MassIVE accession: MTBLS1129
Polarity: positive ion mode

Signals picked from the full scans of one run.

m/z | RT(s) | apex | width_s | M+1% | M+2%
169.045 | 18 | 2.0e4 | 1 | - | -
255.942 | 18 | 1.9e4 | 1 | - | -
262.010 | 18 | 1.4e4 | 1 | - | -
146.029 | 18 | 1.3e4 | 2 | - | -
139.987 | 18 | 1.3e4 | 4 | - | -
323.093 | 18 | 9.1e3 | 2 | 32 | -
168.565 | 18 | 8.6e3 | 2 | - | -
258.985 | 18 | 8.5e3 | 1 | - | -
199.611 | 18 | 7.5e3 | 2 | - | -
168.025 | 18 | 7.4e3 | 2 | - | -
341.106 | 18 | 7.1e3 | 1 | - | -
73.531 | 18 | 6.4e3 | 2 | - | -
159.560 | 18 | 5.7e3 | 1 | - | -
152.036 | 18 | 5.2e3 | 2 | - | -
239.035 | 18 | 5.0e3 | 2 | - | -
225.988 | 19 | 2.3e4 | 2 | - | -
109.075 | 19 | 1.6e4 | 2 | - | -
95.059 | 19 | 1.3e4 | 2 | - | -
126.102 | 19 | 1.1e4 | 2 | - | -
342.104 | 19 | 5.9e3 | 2 | - | -
84.080 | 19 | 3.6e4 | 1 | 5 | -
420.972 | 19 | 2.7e4 | 1 | - | -
169.094 | 19 | 1.9e4 | 1 | - | -
321.034 | 19 | 1.3e4 | 1 | - | -
540.976 | 19 | 1.3e4 | 1 | - | -
337.010 | 19 | 1.3e4 | 1 | - | -
562.969 | 20 | 4.0e4 | 1 | - | -
320.872 | 20 | 3.6e4 | 1 | - | -
443.130 | 20 | 3.5e4 | 1 | - | -
510.955 | 20 | 3.0e4 | 1 | - | -
304.897 | 20 | 2.8e4 | 1 | - | -
494.982 | 20 | 2.8e4 | 1 | - | -
459.105 | 20 | 2.7e4 | 1 | - | -
327.054 | 20 | 2.5e4 | 1 | - | -
291.015 | 20 | 2.0e4 | 1 | - | -
336.847 | 20 | 1.9e4 | 2 | - | -
546.996 | 20 | 1.6e4 | 1 | - | -
361.002 | 20 | 1.5e4 | 1 | - | -
200.041 | 20 | 1.5e4 | 2 | - | -
189.161 | 20 | 1.4e4 | 1 | - | -
646.932 | 20 | 1.3e4 | 1 | - | -
426.993 | 20 | 1.2e4 | 1 | - | -
209.050 | 20 | 1.1e4 | 1 | - | -
456.849 | 20 | 1.1e4 | 1 | 18 | -
178.059 | 20 | 8.2e3 | 2 | - | -
322.870 | 20 | 7.7e3 | 1 | - | -
524.838 | 20 | 6.6e3 | 1 | - | -
540.814 | 20 | 6.0e3 | 1 | - | -
608.962 | 20 | 5.4e3 | 2 | - | -
426.828 | 20 | 5.2e4 | 1 | - | -
374.979 | 20 | 5.1e4 | 1 | - | -
231.988 | 20 | 4.4e4 | 1 | - | -
290.850 | 20 | 4.1e4 | 1 | - | -
546.831 | 20 | 3.8e4 | 1 | - | -
562.804 | 20 | 3.6e4 | 1 | - | -
219.083 | 20 | 3.3e4 | 1 | - | -
342.863 | 20 | 2.8e4 | 1 | - | -
630.794 | 20 | 2.7e4 | 1 | - | -
594.919 | 20 | 2.6e4 | 1 | - | -
614.820 | 20 | 2.6e4 | 1 | - | -
387.009 | 20 | 2.3e4 | 1 | - | -
496.815 | 20 | 2.1e4 | 1 | - | -
378.904 | 20 | 2.0e4 | 1 | - | -
124.922 | 20 | 2.0e4 | 1 | - | -
446.893 | 20 | 1.8e4 | 1 | - | -
326.890 | 20 | 1.6e4 | 1 | - | -
714.758 | 20 | 1.5e4 | 1 | - | -
412.852 | 20 | 1.5e4 | 1 | - | -
578.780 | 20 | 1.5e4 | 1 | - | -
766.771 | 20 | 1.5e4 | 1 | - | -
526.928 | 20 | 1.4e4 | 1 | - | -
598.844 | 20 | 1.4e4 | 2 | - | -
371.034 | 20 | 1.3e4 | 2 | - | -
428.826 | 20 | 1.2e4 | 1 | - | -
188.175 | 20 | 1.2e4 | 2 | - | -
512.792 | 20 | 1.1e4 | 1 | - | -
106.949 | 20 | 1.1e4 | 1 | - | -
442.966 | 20 | 9.5e3 | 1 | - | -
376.975 | 20 | 9.4e3 | 1 | - | -
351.992 | 20 | 7.4e3 | 1 | - | -
512.952 | 20 | 6.1e3 | 1 | - | -
571.932 | 20 | 4.9e3 | 2 | - | -
197.101 | 20 | 9.7e3 | 2 | - | -
179.090 | 20 | 6.5e3 | 2 | - | -
239.921 | 21 | 4.5e4 | 2 | - | -
213.076 | 21 | 2.3e4 | 2 | - | -
212.852 | 21 | 1.8e4 | 1 | - | -
203.932 | 21 | 1.1e4 | 1 | - | -
291.976 | 21 | 7.8e3 | 1 | - | -
158.092 | 21 | 4.1e4 | 1 | - | -
196.876 | 21 | 1.8e4 | 2 | - | -
364.909 | 21 | 1.4e4 | 1 | - | -
162.955 | 21 | 1.1e4 | 2 | - | -
157.108 | 21 | 7.0e3 | 2 | - | -
156.076 | 21 | 4.9e4 | 1 | - | -
110.071 | 21 | 3.6e4 | 1 | - | -
332.959 | 21 | 2.5e4 | 2 | - | -
348.936 | 21 | 2.3e4 | 2 | - | -
169.985 | 21 | 2.3e4 | 1 | - | -
369.029 | 21 | 2.1e4 | 2 | - | -
